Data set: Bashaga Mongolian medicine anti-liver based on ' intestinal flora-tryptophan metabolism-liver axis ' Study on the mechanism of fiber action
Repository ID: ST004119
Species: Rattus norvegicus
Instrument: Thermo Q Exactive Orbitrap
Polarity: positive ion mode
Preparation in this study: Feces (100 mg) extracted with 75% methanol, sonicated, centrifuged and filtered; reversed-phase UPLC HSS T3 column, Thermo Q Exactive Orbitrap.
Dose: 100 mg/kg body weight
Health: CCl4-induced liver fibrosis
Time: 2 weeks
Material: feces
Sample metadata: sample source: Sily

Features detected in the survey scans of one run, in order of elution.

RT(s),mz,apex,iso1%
151,240.990,3.4e5,-
151,157.097,3.2e5,-
151,155.045,3.2e5,-
151,315.155,3.1e5,-
151,180.077,3.0e5,-
151,259.129,2.9e5,-
151,203.114,2.9e5,-
151,262.128,2.8e5,-
151,199.119,2.8e5,-
151,254.125,2.7e5,-
151,142.063,2.6e5,-
151,128.082,2.6e5,-
151,224.114,2.5e5,-
151,353.016,2.4e5,-
151,285.145,2.4e5,-
151,183.113,2.3e5,-
151,256.129,2.2e5,-
151,201.087,2.2e5,-
151,215.139,2.1e5,-
151,156.102,1.9e5,-
151,176.092,1.9e5,-
151,141.060,1.8e5,-
153,238.155,2.5e6,13
153,225.991,2.3e6,-
153,230.970,2.3e6,-
153,202.975,2.2e6,-
153,278.981,1.2e6,-
153,207.980,9.3e5,-
153,263.160,3.9e5,-
153,241.129,3.0e5,-
153,330.894,2.4e5,-
153,249.006,2.2e5,-
153,168.969,2.1e5,-
155,154.061,1.3e6,-
158,283.140,9.6e5,-
159,143.959,2.2e6,-
159,168.113,1.6e6,-
159,104.053,1.4e6,-
159,277.139,1.0e6,13
159,115.964,8.3e5,-
159,221.011,7.0e5,-
159,176.972,4.2e5,-
159,249.983,2.9e5,-
159,135.028,2.0e5,-
159,226.975,2.0e5,-
159,202.951,1.9e5,-
159,134.045,1.9e5,-
162,121.040,1.8e6,-
162,140.951,1.4e6,-
162,126.972,1.1e6,-
162,142.967,1.0e6,-
162,244.985,9.7e5,-
162,118.123,5.0e5,-
162,186.956,4.9e5,-
162,145.061,4.5e5,-
162,199.975,4.1e5,-
162,109.076,3.4e5,-
162,262.877,3.4e5,-
162,172.956,3.3e5,-
162,177.087,2.9e5,-
162,124.956,1.9e5,-
166,176.128,2.4e6,-
166,143.118,2.1e6,-
166,146.118,1.8e6,-
166,250.155,1.7e6,-
166,216.171,1.6e6,-
166,236.971,1.4e6,-
166,259.985,1.1e6,-
166,169.036,8.2e5,-
166,145.134,6.9e5,-
166,231.098,5.5e5,-
166,190.119,4.4e5,-
166,269.125,4.4e5,-
166,246.181,3.6e5,-
168,192.160,2.3e6,-
168,126.092,2.2e6,-
168,247.129,2.2e6,-
168,299.160,2.2e6,-
168,168.066,1.8e6,-
168,247.165,1.8e6,-
168,188.092,1.8e6,-
168,204.087,1.8e6,-
168,203.139,1.7e6,-
168,217.118,1.7e6,-
168,138.043,1.6e6,-
168,220.100,1.4e6,-
168,152.071,1.3e6,-
168,223.108,1.3e6,-
168,232.154,1.3e6,-
168,154.025,1.3e6,-
168,231.134,1.3e6,-
168,144.102,1.2e6,-
168,227.103,1.2e6,-
168,190.107,9.3e5,-
168,112.051,9.1e5,-
168,162.076,9.0e5,-
168,186.113,8.2e5,-
168,171.113,8.1e5,-
168,218.085,8.0e5,-
168,272.124,8.0e5,-
168,110.035,7.9e5,-
168,289.139,7.8e5,-
168,275.160,7.7e5,-
168,226.071,7.5e5,-
168,150.078,7.5e5,-
168,303.119,7.4e5,-
168,163.061,6.8e5,-
168,114.055,6.6e5,-
168,491.247,6.4e5,-
168,316.150,6.3e5,-
168,252.171,6.2e5,-
168,181.097,6.1e5,-
168,234.134,6.1e5,-
168,134.060,5.9e5,-
168,174.076,5.8e5,-
168,320.145,5.6e5,-
168,331.161,5.5e5,-
168,120.066,5.4e5,-
168,245.113,5.2e5,-
168,254.113,5.2e5,-
168,175.119,4.9e5,-
168,305.134,4.8e5,-
168,384.213,4.4e5,-
168,172.097,4.1e5,-
168,228.098,4.1e5,-
168,280.175,4.0e5,-
168,243.170,3.8e5,-
168,282.120,3.7e5,-
168,114.067,3.6e5,-
168,317.171,3.4e5,-
168,276.144,3.3e5,-
170,123.044,2.2e6,-
170,156.066,1.9e6,-
170,227.139,1.8e6,-
170,497.198,1.7e6,-
170,147.044,1.6e6,-
170,130.050,1.5e6,-
170,260.197,1.4e6,-
170,172.108,1.4e6,-
170,119.049,1.3e6,-
170,274.103,1.3e6,-
170,200.103,1.3e6,-
170,291.155,1.2e6,-
170,259.129,1.1e6,-
170,213.123,1.1e6,-
170,126.055,1.1e6,-
170,273.144,1.1e6,-
170,202.144,1.0e6,-
170,298.176,1.0e6,-
170,342.166,1.0e6,-
170,304.150,9.9e5,-
170,242.102,9.7e5,-
170,268.093,9.7e5,-
170,297.144,9.4e5,-
170,226.119,9.0e5,-
170,257.150,9.0e5,-
170,215.103,8.8e5,-
170,268.104,8.6e5,-
170,201.123,8.4e5,-
170,190.071,8.1e5,-
170,287.124,7.9e5,-
170,240.087,7.4e5,-
170,288.203,7.3e5,-
170,302.135,6.7e5,-
170,315.155,6.6e5,-
170,329.171,6.6e5,-
170,248.149,6.5e5,-
170,270.145,6.5e5,-
170,186.124,6.4e5,-
170,128.071,6.4e5,-
170,259.165,6.1e5,-
170,331.198,5.9e5,-
170,218.113,5.9e5,-
170,300.144,5.8e5,-
170,127.039,5.8e5,-
170,282.134,5.6e5,-
170,258.145,5.5e5,-
170,270.097,5.4e5,-
170,200.128,5.2e5,-
170,197.092,5.0e5,-
170,276.156,4.7e5,-
170,274.176,4.6e5,-
170,269.161,4.6e5,-
170,218.102,4.3e5,-
170,255.097,4.3e5,-
170,187.144,4.2e5,-
170,185.165,4.1e5,-
170,262.129,3.9e5,-
170,286.129,3.8e5,-
170,222.087,3.6e5,-
170,167.082,3.6e5,-
170,319.150,3.5e5,-
170,236.103,3.5e5,-
170,348.177,3.3e5,-
170,330.166,3.2e5,-
170,303.166,2.9e5,-
170,148.060,2.7e5,-
172,239.139,2.5e6,-
172,269.150,2.5e6,12
172,224.128,2.3e6,-
